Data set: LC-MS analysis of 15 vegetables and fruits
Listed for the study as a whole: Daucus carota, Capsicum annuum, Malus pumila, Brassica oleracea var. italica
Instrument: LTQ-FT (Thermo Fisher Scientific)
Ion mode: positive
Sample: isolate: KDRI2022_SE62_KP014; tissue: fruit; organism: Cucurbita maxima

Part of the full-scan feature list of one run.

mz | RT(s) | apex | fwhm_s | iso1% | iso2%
675.751 | 117 | 3.1e3 | 113 | - | -
673.222 | 212 | 3.2e3 | 24 | - | -
673.223 | 237 | 3.1e3 | 8 | - | -
673.221 | 258 | 3.0e3 | 36 | - | -
253.085 | 305 | 5.4e3 | 26 | - | -
182.985 | 316 | 7.2e3 | 244 | - | -
959.676 | 316 | 4.6e3 | 102 | - | -
847.058 | 316 | 3.3e3 | 57 | - | -
227.982 | 319 | 1.3e4 | 189 | - | -
224.011 | 319 | 9.9e3 | 110 | - | -
750.202 | 319 | 8.2e3 | 45 | - | -
172.169 | 319 | 4.8e3 | 24 | - | -
615.794 | 319 | 4.2e3 | 23 | - | -
748.641 | 322 | 6.5e3 | 79 | - | -
196.016 | 322 | 5.8e3 | 68 | - | -
962.243 | 322 | 5.6e3 | 80 | - | -
173.030 | 324 | 3.6e3 | 88 | - | -
673.220 | 327 | 1.2e4 | 62 | - | -
674.481 | 327 | 7.0e3 | 95 | - | -
670.711 | 327 | 4.0e3 | 57 | - | -
751.769 | 329 | 3.2e3 | 61 | - | -
199.029 | 333 | 5.3e3 | 56 | - | -
615.788 | 333 | 4.0e3 | 100 | - | -
1120.618 | 333 | 3.0e3 | 28 | - | -
207.159 | 340 | 4.4e3 | 188 | - | -
1124.116 | 340 | 3.2e3 | 27 | - | -
614.738 | 344 | 8.0e3 | 179 | - | -
279.158 | 344 | 3.0e3 | 83 | - | -
287.221 | 346 | 9.7e3 | 248 | - | -
249.206 | 349 | 1.6e4 | 244 | - | -
391.283 | 349 | 1.2e4 | 251 | - | -
199.988 | 353 | 1.8e4 | 189 | - | -
283.262 | 353 | 3.5e3 | 182 | - | -
670.718 | 356 | 3.1e3 | 28 | - | -
967.408 | 393 | 3.1e3 | 59 | - | -
198.185 | 404 | 8.0e3 | 251 | - | -
195.087 | 412 | 3.5e3 | 227 | - | -
176.013 | 415 | 3.6e3 | 208 | - | -
436.341 | 434 | 1.4e4 | 172 | - | -
748.641 | 437 | 5.0e3 | 74 | - | -
